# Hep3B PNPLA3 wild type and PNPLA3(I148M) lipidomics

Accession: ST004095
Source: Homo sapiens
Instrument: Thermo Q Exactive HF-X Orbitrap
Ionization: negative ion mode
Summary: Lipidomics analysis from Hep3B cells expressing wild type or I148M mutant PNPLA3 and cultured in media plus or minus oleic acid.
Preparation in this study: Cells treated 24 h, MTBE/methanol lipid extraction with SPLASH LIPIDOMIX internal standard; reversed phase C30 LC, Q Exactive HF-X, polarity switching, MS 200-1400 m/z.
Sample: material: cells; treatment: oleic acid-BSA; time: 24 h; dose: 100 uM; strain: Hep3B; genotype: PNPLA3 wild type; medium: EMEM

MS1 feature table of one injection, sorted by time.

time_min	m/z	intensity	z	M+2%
13.37	622.5416	8.7e4	1	-
13.37	690.5295	8.3e4	1	-
13.37	1019.5385	6.2e4	-	-
13.37	715.6131	6.2e4	-	-
13.37	1675.1707	5.7e4	1	-
13.37	220.8772	5.4e4	-	-
13.37	1093.5420	4.9e4	-	-
13.39	799.6103	1.3e5	-	-
13.39	777.6363	1.2e5	1	-
13.39	859.5825	6.0e4	-	-
13.40	829.5961	1.6e5	-	-
13.40	822.5279	8.4e4	1	-
13.40	1345.7955	7.3e4	-	-
13.40	1269.7494	5.2e4	-	-
13.40	903.5978	4.8e4	-	-
13.42	842.5909	8.3e4	-	-
13.42	877.5819	8.1e4	-	-
13.42	863.6024	7.4e4	-	-
13.42	207.0883	5.6e4	-	-
13.42	1017.8386	5.0e4	-	-
13.42	827.5906	4.9e4	-	-
13.42	657.4754	4.3e4	-	-
13.43	842.5330	1.1e5	-	-
13.43	873.6693	9.3e4	1	-
13.45	1218.7343	5.1e4	-	-
13.48	1353.8253	2.2e5	1	42
13.48	848.5430	6.7e4	-	-
13.51	1030.7047	1.6e5	1	-
13.51	1454.8740	5.0e4	1	-
13.52	655.4965	1.1e5	1	-
13.52	611.4897	7.8e4	1	-
13.52	723.4867	6.8e4	-	-
13.54	904.6207	1.4e5	1	89
13.56	704.5238	1.6e5	1	-
13.57	1192.7132	8.0e4	1	-
13.57	1078.7263	5.4e4	-	-
13.57	294.9525	5.1e4	-	-
13.58	674.5137	8.0e4	1	-
13.60	762.5661	3.3e5	-	-
13.60	786.6102	4.9e4	-	-
13.62	915.5977	3.3e5	1	17
13.62	1251.7943	1.4e5	1	32
13.62	1066.6729	1.4e5	1	27
13.62	862.5581	1.1e5	1	-
13.62	743.5900	5.5e4	-	-
13.62	271.2280	4.6e4	-	-
13.63	610.5415	1.7e5	1	-
13.63	568.5314	1.6e5	1	-
13.63	687.5222	1.4e5	-	-
13.65	824.5422	1.8e5	1	-
13.65	763.5691	1.8e5	-	-
13.65	874.6092	1.5e5	1	-
13.65	1542.1480	8.4e4	1	-
13.65	440.4191	8.3e4	-	-
13.65	941.6126	8.2e4	1	-
13.65	1500.1012	6.7e4	-	-
13.65	229.1443	4.0e4	-	-
13.66	841.6463	2.0e5	-	-
13.66	860.5446	1.6e5	1	-
13.66	966.5008	1.0e5	-	-
13.66	598.5411	5.1e4	-	-
13.66	892.5316	5.1e4	-	-
13.66	980.5830	4.8e4	-	-
13.66	761.6044	4.7e4	-	-
13.67	886.5807	3.6e5	1	-
13.67	798.5275	3.1e5	1	-
13.67	898.5146	2.4e5	1	18
13.67	1464.8924	2.1e5	1	38
13.67	1538.1157	1.1e5	1	42
13.67	882.5428	9.8e4	1	-
13.67	866.5160	9.7e4	1	-
13.67	948.5495	5.2e4	-	-
13.67	1562.1132	4.4e4	-	-
13.69	904.5306	3.2e5	1	20
13.69	972.5188	1.1e5	1	-
13.69	1244.7504	8.3e4	1	-
13.69	768.1612	8.1e4	-	-
13.69	852.5165	7.7e4	1	-
13.69	762.3832	6.9e4	-	-
13.69	774.8030	6.2e4	-	-
13.69	860.4975	6.0e4	-	-
13.69	1034.4872	5.2e4	1	-
13.69	920.5051	5.2e4	-	-
13.69	950.6093	5.0e4	1	-
13.71	967.5039	6.1e4	-	-
13.71	801.5661	5.8e4	-	-
13.71	667.5135	5.1e4	-	-
13.71	581.1381	4.3e4	-	-
13.71	277.1445	4.1e4	-	-
13.71	230.9860	4.0e4	-	-
13.72	912.5954	1.5e5	1	-
13.72	239.0923	5.5e4	-	-
13.72	713.5374	5.1e4	-	-
13.72	784.5866	4.7e4	-	-
13.74	842.6481	1.1e5	-	-
13.74	954.5679	1.0e5	1	-
13.74	294.1794	6.5e4	-	-
13.74	808.5767	6.3e4	-	-
13.74	1022.5537	6.0e4	-	-
13.74	297.2434	5.3e4	-	-
